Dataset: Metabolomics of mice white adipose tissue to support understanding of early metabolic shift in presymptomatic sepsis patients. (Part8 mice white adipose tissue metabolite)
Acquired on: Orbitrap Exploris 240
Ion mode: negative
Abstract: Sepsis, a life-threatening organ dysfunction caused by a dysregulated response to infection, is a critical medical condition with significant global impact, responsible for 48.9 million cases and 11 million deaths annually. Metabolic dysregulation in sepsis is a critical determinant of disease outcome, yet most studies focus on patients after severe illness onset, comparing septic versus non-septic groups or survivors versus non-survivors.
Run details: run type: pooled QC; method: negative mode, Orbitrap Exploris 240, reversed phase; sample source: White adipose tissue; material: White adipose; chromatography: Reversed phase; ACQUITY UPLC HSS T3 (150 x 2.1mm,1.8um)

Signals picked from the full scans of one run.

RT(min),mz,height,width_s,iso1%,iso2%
0.15,148.939,3.4e4,21,-,-
0.15,343.870,3.2e4,53,-,-
0.15,294.869,3.1e4,11,-,-
0.16,465.787,1.9e5,55,35,-
0.16,144.943,1.3e5,15,-,-
0.16,494.790,1.1e5,20,-,-
0.16,453.786,9.3e4,55,-,-
0.16,163.929,6.6e4,10,-,-
0.16,484.789,5.8e4,10,-,-
0.16,189.932,5.4e4,20,-,-
0.16,100.953,4.7e4,11,-,-
0.17,100.905,1.3e5,13,-,-
0.17,330.887,7.7e4,16,-,-
0.17,197.890,6.9e4,27,-,-
0.17,92.920,5.5e4,14,-,-
0.17,320.859,3.3e4,10,-,-
0.18,134.875,9.0e4,5,-,-
0.21,562.728,4.1e4,14,-,-
0.21,180.879,3.3e4,20,-,-
0.22,230.766,1.5e5,14,-,-
0.22,416.797,8.2e4,51,-,-
0.22,159.887,7.5e4,20,-,-
0.22,236.759,6.9e4,13,-,-
0.22,255.770,5.9e4,14,-,-
0.22,198.803,4.3e4,11,-,-
0.22,142.897,4.2e4,13,-,-
0.22,253.773,3.7e4,16,-,-
0.22,342.833,3.4e4,8,-,-
0.23,234.761,1.7e5,15,-,-
0.23,138.860,8.9e4,16,-,-
0.23,270.866,4.1e4,33,-,-
0.23,418.796,3.8e4,53,-,-
0.23,196.805,3.3e4,9,-,-
0.24,342.871,4.6e4,21,-,-
0.24,492.795,3.5e4,19,-,-
0.24,447.815,3.5e4,18,-,-
0.25,154.947,1.5e5,53,-,-
0.25,200.933,8.6e4,37,-,-
0.25,178.880,7.6e4,25,-,-
0.25,345.868,3.9e4,24,-,-
0.25,476.818,3.6e4,11,-,-
0.25,257.768,3.3e4,15,-,-
0.28,459.799,3.9e4,45,-,-
0.30,172.938,4.3e4,38,-,-
0.31,159.869,1.3e5,31,-,-
0.31,199.936,6.6e4,53,-,-
0.33,169.945,3.7e4,39,-,-
0.34,543.803,3.5e4,21,-,-
0.36,197.940,1.0e5,53,-,-
0.36,424.805,3.5e4,27,-,-
0.37,461.795,1.3e5,51,-,-
0.37,196.941,1.2e5,53,-,-
0.37,387.794,3.5e4,49,-,-
0.37,260.838,3.3e4,36,-,-
0.37,188.908,3.3e4,36,-,-
0.47,168.946,3.8e4,36,-,-
0.48,463.794,1.1e5,48,-,-
0.48,315.864,1.0e5,44,-,-
0.48,142.947,4.6e4,43,-,-
0.48,462.797,3.5e4,52,-,-
0.51,163.847,1.8e5,38,-,-
0.51,219.863,1.6e5,44,-,-
0.51,189.871,1.5e5,43,-,-
0.51,129.867,1.5e5,37,-,-
0.51,148.879,7.7e4,40,-,-
0.51,169.907,7.0e4,45,-,-
0.51,165.844,6.4e4,10,-,-
0.51,257.819,5.1e4,12,-,-
0.51,210.879,3.8e4,7,-,-
0.52,133.907,1.2e5,49,-,-
0.56,145.941,4.7e4,9,-,-
0.57,346.865,5.6e4,54,-,-
0.61,209.834,1.7e5,37,-,-
0.61,143.884,1.1e5,35,-,-
0.61,123.878,1.0e5,29,-,-
0.61,173.926,8.9e4,4,-,-
0.61,145.881,6.7e4,37,-,-
0.61,197.808,6.7e4,27,-,-
0.61,195.811,6.6e4,7,-,-
0.61,85.947,5.6e4,4,-,-
0.61,228.846,5.1e4,27,-,-
0.61,119.907,4.9e4,4,-,-
0.61,240.872,4.5e4,17,-,-
0.61,171.879,4.5e4,45,-,-
0.61,230.843,3.9e4,20,-,-
0.63,455.787,4.0e4,46,-,-
0.67,145.941,6.1e4,26,-,-
0.72,233.931,1.6e5,62,-,-
0.73,223.902,1.2e5,49,-,-
0.79,153.913,1.8e5,47,-,-
0.79,123.902,1.5e5,25,-,-
0.79,238.875,1.1e5,37,-,-
0.79,293.885,6.5e4,23,-,-
0.79,352.853,6.5e4,46,-,-
0.79,155.910,6.5e4,48,-,-
0.79,205.936,5.2e4,34,-,-
0.79,158.908,4.8e4,46,-,-
0.79,237.930,4.0e4,44,-,-
0.79,283.856,3.5e4,19,-,-
0.80,213.873,9.8e4,27,-,-
0.83,195.907,3.7e4,43,-,-
0.84,242.888,5.5e4,42,-,-
0.84,455.758,3.7e4,35,-,-
0.85,309.856,3.9e4,40,-,-
0.88,133.907,1.1e5,13,-,-
0.88,252.916,7.2e4,43,-,-
0.88,265.890,6.9e4,22,-,-
0.88,500.785,4.6e4,33,-,-
0.88,216.871,3.1e4,31,-,-
0.89,255.822,4.7e4,40,-,-
0.90,159.894,5.4e4,35,-,-
0.90,141.868,3.9e4,17,-,-
0.91,326.830,1.4e5,9,13,-
0.91,334.838,1.3e5,11,-,-
0.91,187.861,1.1e5,7,-,-
0.91,138.907,8.2e4,11,-,-
0.91,183.848,6.4e4,7,-,-
0.91,92.920,6.1e4,10,-,-
0.91,163.929,6.0e4,6,-,-
0.91,117.936,5.6e4,18,-,-
0.91,215.926,5.5e4,7,-,-
0.91,212.882,5.1e4,30,-,-
0.91,248.887,5.1e4,7,-,-
0.91,207.919,4.3e4,8,-,-
0.91,316.801,3.8e4,8,-,-
0.91,100.905,3.5e4,11,-,-
0.92,170.871,2.0e5,11,-,-
0.92,126.881,2.0e5,10,-,-
0.92,128.878,1.3e5,10,-,-
0.92,172.868,1.2e5,10,-,-
0.92,164.836,8.5e4,7,-,-
0.92,197.890,6.9e4,8,-,-
0.92,153.900,6.2e4,7,-,-
0.92,238.858,4.6e4,6,-,-
0.92,185.845,4.2e4,8,-,-
0.92,298.835,3.6e4,10,-,-
0.92,252.830,3.2e4,10,-,-
0.94,275.919,6.3e4,27,-,-
0.94,303.913,5.8e4,31,-,-
0.94,141.912,4.6e4,45,-,-
0.96,210.885,6.7e4,13,-,-
0.96,189.858,5.8e4,8,-,-
0.96,336.836,5.3e4,7,-,-
0.96,193.877,5.3e4,10,-,-
0.96,339.838,4.7e4,7,-,-
0.97,265.851,4.6e4,47,-,-
0.97,149.887,4.2e4,10,-,-
0.98,210.950,5.8e4,8,-,-
0.98,246.965,5.3e4,10,-,-
0.99,248.904,8.4e4,40,-,-
1.00,466.816,6.9e4,5,-,-
1.00,328.895,3.8e4,3,-,-
1.00,342.824,3.4e4,17,-,-
1.01,178.949,2.0e5,3,-,-
1.01,402.917,1.8e5,3,31,30
1.01,179.936,1.8e5,58,-,-
1.01,294.880,1.7e5,3,24,48
1.01,302.874,1.5e5,3,-,-
1.01,548.852,1.3e5,3,-,-
1.01,564.828,1.1e5,3,-,-
1.01,306.907,9.3e4,3,29,49
1.01,306.869,8.7e4,3,-,-
1.01,144.904,8.1e4,3,-,-
1.01,312.903,7.6e4,2,-,-
1.01,365.884,7.0e4,5,-,-
1.01,305.909,6.7e4,3,-,-
1.01,317.886,6.6e4,3,-,-
1.01,580.802,5.9e4,3,-,-
1.01,188.894,5.7e4,2,-,-
1.01,325.881,5.4e4,3,-,-
1.01,420.891,5.3e4,2,-,-
1.01,275.906,5.3e4,5,-,-
1.01,102.911,5.2e4,3,-,-
1.01,274.879,5.0e4,3,-,-
1.01,334.824,5.0e4,3,-,-
1.01,100.914,4.9e4,3,-,-
1.01,154.933,4.5e4,3,-,-
1.01,157.863,4.4e4,23,-,-
1.01,260.919,4.3e4,3,-,-
1.01,118.966,4.2e4,3,-,-
1.01,203.906,4.2e4,10,-,-
1.01,305.872,4.1e4,3,-,-
1.01,336.822,4.1e4,3,-,-
1.01,328.880,4.0e4,2,-,-
1.01,318.852,4.0e4,3,-,-
1.01,276.897,3.9e4,3,-,-
1.01,405.864,3.9e4,3,-,-
1.01,161.926,3.8e4,58,-,-
1.01,297.878,3.6e4,2,-,-
1.01,192.890,3.6e4,4,-,-
1.01,276.914,3.3e4,3,-,-
1.02,134.875,1.8e5,3,-,-
1.02,450.844,1.5e5,3,-,-
1.02,180.862,1.2e5,3,-,-
1.02,178.865,9.2e4,3,-,-
1.02,182.860,5.7e4,3,-,-
1.02,310.857,5.3e4,3,-,-
1.02,138.869,5.2e4,3,-,-
1.02,140.868,4.9e4,3,-,-
1.02,276.876,4.5e4,3,-,-
1.02,100.905,4.5e4,4,-,-
1.02,324.796,4.3e4,3,-,-
1.02,338.819,4.0e4,3,-,-
1.02,308.826,3.8e4,3,-,-
1.02,289.949,3.8e4,3,-,-
1.02,326.792,3.6e4,3,-,-
1.02,306.829,3.5e4,3,-,-
1.02,110.943,3.4e4,4,-,-
1.04,220.909,5.4e4,41,-,-
1.04,85.947,3.4e4,6,-,-
1.06,226.966,1.0e5,3,-,-
1.06,161.045,3.3e4,3,-,-
1.07,258.916,1.4e5,3,-,-
1.07,242.944,1.1e5,3,-,-
1.08,327.010,1.7e5,3,-,-
1.08,130.958,1.4e5,3,-,-
1.08,192.929,6.2e4,5,-,-
1.12,196.895,7.5e4,7,-,-
1.13,193.035,1.8e5,3,-,-
1.13,203.087,1.6e5,4,-,-
1.13,199.820,1.4e5,5,-,-
1.13,219.081,7.9e4,5,-,-
1.14,116.929,1.7e5,39,-,-
1.14,203.074,8.9e4,5,-,-
1.14,157.863,8.9e4,4,-,-
1.14,208.837,7.0e4,5,-,-
1.14,159.860,5.1e4,5,-,-
1.15,241.758,2.0e5,3,-,-
1.15,239.760,1.4e5,3,-,-
1.15,243.755,1.3e5,3,-,-
1.15,176.817,1.3e5,2,-,-
1.15,180.813,1.1e5,3,-,-
1.15,191.020,1.1e5,4,-,-
1.16,96.960,1.9e5,7,-,-
1.16,177.845,1.8e5,5,-,-
1.16,108.012,1.4e5,3,-,-
1.16,211.831,1.3e5,5,-,-
1.16,237.847,6.5e4,3,-,-
1.17,271.827,1.3e5,3,-,-
1.17,129.867,1.3e5,6,-,-
1.17,273.824,1.3e5,3,-,-
1.17,181.838,1.1e5,6,-,-
1.17,123.878,8.9e4,7,-,-
1.17,159.854,8.4e4,4,-,-
1.17,256.822,6.2e4,3,-,-
1.18,221.842,2.1e5,3,-,-
1.18,127.051,1.8e5,3,-,-
1.18,219.863,1.1e5,3,-,-
1.18,224.827,1.0e5,3,-,-
1.18,143.884,6.1e4,3,-,-
1.18,275.823,5.6e4,6,-,-
1.18,253.827,5.4e4,3,-,-
1.19,270.935,1.4e5,3,-,-
1.19,191.855,1.4e5,3,-,-
1.19,272.932,1.1e5,3,-,-
1.19,244.987,9.5e4,3,-,-
1.19,137.899,8.4e4,3,-,-
1.19,185.866,6.7e4,3,-,-
1.19,159.869,6.3e4,3,-,-
1.20,185.845,1.7e5,11,-,-
1.20,131.083,1.5e5,3,-,-
1.20,275.054,1.2e5,3,-,-
1.20,74.025,1.0e5,3,-,-
1.20,243.924,7.6e4,3,-,-
1.20,138.860,6.5e4,3,-,-
1.20,162.830,5.7e4,7,-,-
1.20,277.051,4.6e4,4,-,-
1.20,381.110,4.6e4,2,-,-
1.20,175.072,3.8e4,3,-,-
1.21,229.937,2.0e5,3,-,-
1.21,165.040,1.8e5,3,-,-
1.21,185.947,1.6e5,3,-,-
1.21,124.991,1.4e5,3,-,-
1.21,143.952,1.4e5,3,-,-
1.21,175.942,1.3e5,3,-,-
1.21,189.940,1.1e5,3,-,-
1.21,219.062,1.0e5,3,-,-
1.21,186.934,1.0e5,3,-,-
1.21,292.072,9.9e4,3,-,-
1.21,240.974,8.8e4,3,-,-
1.21,299.919,8.7e4,3,-,-
1.21,172.830,8.5e4,5,-,-
1.21,141.936,7.5e4,5,-,-
1.21,341.835,5.3e4,5,-,-
1.21,354.073,3.4e4,3,-,-
1.22,237.939,1.5e5,3,-,-
1.22,102.056,1.2e5,3,-,-
1.22,245.971,1.1e5,4,-,-
1.22,293.049,1.1e5,5,-,-
1.22,270.911,1.1e5,3,-,-
1.22,272.908,9.1e4,3,-,-
1.22,161.046,6.4e4,5,-,-
1.22,105.017,6.4e4,3,-,-
1.22,152.996,6.1e4,3,-,-
1.22,402.026,6.0e4,3,-,-
1.22,101.024,6.0e4,5,-,-
1.22,306.888,6.0e4,3,-,-
1.22,205.053,5.8e4,3,-,-
1.22,119.035,5.2e4,6,-,-
1.22,113.024,5.2e4,4,-,-
1.22,150.071,5.2e4,3,-,-
1.22,135.030,5.1e4,3,-,-
1.22,308.885,5.1e4,3,-,-
1.22,253.050,4.8e4,3,-,-
1.22,347.018,4.5e4,3,-,-
1.22,117.000,3.6e4,3,-,-
1.24,306.968,1.9e5,3,-,-
1.24,300.040,1.3e5,3,-,-
1.24,229.882,3.6e4,3,-,-
1.24,347.928,3.2e4,3,-,-
1.25,247.810,1.9e5,6,-,-
1.25,185.875,1.3e5,4,15,-
1.25,256.772,1.3e5,3,-,-
1.25,343.891,1.3e5,5,-,-
1.25,262.769,1.2e5,3,-,-
1.25,307.915,1.1e5,4,-,-
1.25,249.808,8.2e4,6,-,-
1.25,221.852,7.7e4,3,-,-
1.25,366.990,6.6e4,3,-,-
1.25,301.926,6.5e4,3,-,-
1.25,223.849,6.2e4,4,-,-
1.25,297.776,4.6e4,2,-,-
1.25,263.853,4.2e4,3,-,-
1.26,246.874,1.3e5,3,-,-
1.26,157.845,1.2e5,3,-,-
1.26,159.842,8.6e4,2,-,-
1.26,139.984,6.7e4,3,-,-
1.26,262.806,4.7e4,3,-,-
1.26,275.926,4.7e4,3,-,-
1.26,213.017,4.3e4,3,-,-
1.27,267.944,1.8e5,5,14,27
1.27,225.099,7.3e4,3,-,-
1.27,313.950,5.5e4,4,-,-
1.27,120.012,5.2e4,3,-,-
1.27,209.909,5.0e4,3,-,-
1.27,176.979,4.3e4,3,-,-
1.27,222.985,4.1e4,3,-,-
1.27,239.949,3.2e4,3,-,-
1.28,180.973,1.9e5,5,-,-
1.28,194.103,1.6e5,3,-,-
1.28,308.099,9.4e4,3,-,-
1.28,130.875,6.4e4,4,-,-
1.28,277.973,4.2e4,5,-,-
1.28,203.067,4.1e4,3,-,-
1.28,162.077,3.9e4,3,-,-
1.28,260.089,3.2e4,5,-,-
1.28,208.901,3.1e4,3,-,-
1.29,92.920,5.9e4,4,-,-
1.29,174.865,4.7e4,6,-,-
1.30,165.844,1.9e5,6,-,-
1.30,187.873,1.4e5,7,-,-
1.30,129.867,1.4e5,7,-,-
1.30,239.115,1.1e5,3,-,-
1.30,203.844,8.4e4,5,-,-
1.30,179.842,8.2e4,7,-,-
1.30,123.878,8.2e4,7,-,-
1.30,143.884,8.1e4,7,-,-
1.30,177.845,7.7e4,6,-,-
1.30,174.088,6.5e4,3,-,-
1.30,131.083,5.7e4,4,-,-
1.30,333.932,4.1e4,5,-,-
1.30,205.083,3.7e4,3,-,-
1.30,159.855,3.4e4,5,-,-
1.30,233.078,3.1e4,5,-,-
1.31,219.863,1.4e5,7,-,-
1.31,238.858,1.0e5,7,-,-
1.31,189.870,9.9e4,7,-,-
1.31,265.851,7.4e4,9,-,-
1.31,213.873,7.3e4,7,-,-
1.31,220.814,6.4e4,3,-,-
1.31,267.848,5.9e4,7,-,-
1.31,223.840,5.5e4,5,-,-
1.31,240.855,5.4e4,9,-,-
1.31,162.893,4.6e4,6,-,-
1.31,230.843,3.7e4,5,-,-
1.31,244.141,3.6e4,3,-,-
1.31,171.879,3.4e4,6,-,-
1.32,308.971,8.5e4,4,-,-
1.32,277.904,7.3e4,3,-,-
1.32,239.931,7.2e4,3,-,-
1.32,247.962,6.7e4,3,-,-
1.32,228.846,5.3e4,9,-,-
1.32,213.889,3.2e4,5,-,-
1.32,149.046,3.1e4,8,-,-
1.33,347.995,1.8e5,3,8,-
1.33,382.921,1.6e5,3,13,25
1.33,346.944,1.5e5,3,-,-
1.33,380.924,1.4e5,3,-,-
1.33,354.976,1.3e5,3,13,25
1.33,313.881,1.0e5,3,-,-
1.33,259.816,1.0e5,5,-,-
1.33,365.005,7.8e4,3,-,-
1.33,271.915,6.8e4,4,-,-
1.33,119.035,6.4e4,5,-,-
1.33,174.829,5.7e4,5,-,-
1.33,216.099,3.7e4,3,-,-
1.35,283.078,1.9e5,4,-,-
1.35,283.939,1.3e5,5,-,-
1.35,274.919,1.2e5,3,-,-
1.35,168.836,1.2e5,14,-,-
